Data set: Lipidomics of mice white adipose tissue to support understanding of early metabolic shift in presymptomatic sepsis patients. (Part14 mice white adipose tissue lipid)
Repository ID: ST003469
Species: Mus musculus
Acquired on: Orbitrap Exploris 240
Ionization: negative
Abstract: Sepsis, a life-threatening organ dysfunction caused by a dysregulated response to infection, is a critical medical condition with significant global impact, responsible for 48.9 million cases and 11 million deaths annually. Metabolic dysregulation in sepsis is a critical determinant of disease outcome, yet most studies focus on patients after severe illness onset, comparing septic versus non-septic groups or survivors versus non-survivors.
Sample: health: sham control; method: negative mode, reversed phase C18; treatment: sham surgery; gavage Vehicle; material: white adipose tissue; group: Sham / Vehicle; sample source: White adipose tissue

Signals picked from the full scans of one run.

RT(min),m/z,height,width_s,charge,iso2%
6.54,757.172,1.3e6,12,-,-
6.54,461.115,3.7e5,8,-,-
6.55,826.100,8.3e5,13,-,-
6.55,870.046,8.0e5,3,-,-
6.55,815.031,7.7e5,10,-,-
6.55,440.888,4.1e5,20,-,-
6.56,773.069,1.6e6,11,-,-
6.56,568.088,8.5e5,6,-,-
6.56,773.145,6.2e5,8,-,-
6.56,835.115,3.8e5,11,-,-
6.57,749.167,1.9e6,12,-,-
6.57,751.159,1.8e6,8,1,-
6.57,756.175,1.6e6,12,-,-
6.57,775.065,1.4e6,11,-,-
6.57,203.074,1.3e6,7,-,-
6.57,600.117,1.3e6,8,-,-
6.57,806.041,9.7e5,8,1,-
6.57,644.126,9.1e5,5,-,-
6.57,817.071,8.8e5,11,-,-
6.57,833.043,8.8e5,9,-,-
6.57,827.101,7.8e5,10,-,-
6.57,758.172,6.2e5,10,-,-
6.57,227.495,6.1e5,7,-,-
6.58,611.131,2.1e6,7,1,69
6.58,201.071,8.9e5,8,-,-
6.58,896.084,8.7e5,9,-,-
6.58,729.220,7.6e5,6,-,-
6.58,754.177,7.4e5,9,-,-
6.58,843.069,7.3e5,8,-,-
6.58,569.087,6.7e5,7,-,-
6.58,781.070,6.1e5,9,-,-
6.58,783.062,5.4e5,3,-,-
6.59,567.089,1.8e6,8,-,-
6.59,1424.260,1.3e6,5,1,-
6.59,767.132,8.3e5,6,1,-
6.59,834.117,6.5e5,9,-,-
6.59,842.071,6.1e5,10,-,-
6.59,782.070,5.4e5,6,-,-
6.61,1421.264,2.0e6,8,1,62
6.61,596.058,1.0e6,6,-,-
6.61,766.095,1.0e6,7,-,-
6.61,783.100,8.6e5,9,-,-
6.61,776.067,8.0e5,11,-,-
6.61,844.147,7.3e5,8,-,-
6.61,869.048,6.3e5,12,-,-
6.61,768.189,5.8e5,9,-,-
6.61,880.074,5.0e5,11,-,-
6.62,755.174,2.4e6,11,-,-
6.62,689.168,1.7e6,8,-,-
6.62,816.071,1.4e6,11,-,-
6.62,774.069,1.3e6,11,-,-
6.62,831.044,1.2e6,9,1,-
6.62,1420.262,1.1e6,8,-,-
6.62,753.155,1.0e6,7,-,-
6.62,878.077,9.3e5,10,-,-
6.62,227.492,5.7e5,9,-,-
6.63,771.145,7.8e5,8,-,-
6.63,821.114,4.4e5,6,-,-
6.64,740.546,2.2e6,7,1,-
6.64,832.092,1.3e6,12,-,-
6.64,806.103,1.1e6,7,-,-
6.64,868.048,9.5e5,11,-,-
6.64,1020.019,6.2e5,5,-,-
6.64,886.054,6.0e5,5,-,-
6.64,784.101,4.8e5,3,-,-
6.64,871.046,4.2e5,4,-,-
6.65,842.147,8.5e5,13,-,-
6.65,742.156,3.7e5,3,-,-
6.65,898.086,2.7e5,4,-,-
6.66,750.164,8.2e5,11,-,-
6.66,875.145,4.1e5,11,1,-
6.66,845.144,2.9e5,5,-,-
6.67,849.113,9.8e5,6,1,-
6.67,744.141,3.7e5,10,-,-
6.68,807.104,5.1e5,7,-,-
6.68,852.111,3.2e5,3,-,-
6.70,743.138,4.4e5,9,-,-
6.70,1067.115,2.3e5,5,1,-
6.71,966.104,1.2e6,18,1,102
6.71,953.122,1.1e6,7,1,100
6.71,877.126,1.0e6,6,-,-
6.71,546.189,9.9e5,7,1,100
6.71,880.213,8.0e5,10,1,-
6.71,976.132,7.0e5,10,1,47
6.71,240.058,3.1e5,13,-,-
6.71,1069.113,2.9e5,5,-,-
6.71,867.188,2.5e5,9,1,93
6.72,878.127,9.1e5,6,1,49
6.72,950.177,4.1e5,29,1,-
6.72,550.183,3.5e5,7,1,-
6.72,1095.219,3.1e5,5,1,79
6.72,556.218,3.0e5,6,1,62
6.72,241.057,2.8e5,13,-,-
6.74,206.973,1.8e6,31,1,-
6.74,967.174,7.5e5,6,1,79
6.74,1070.114,5.9e5,7,1,93
6.74,371.066,3.2e5,7,-,-
6.75,1081.154,3.3e5,7,1,92
6.75,1080.145,2.4e5,6,-,-
6.76,235.926,3.8e5,83,-,-
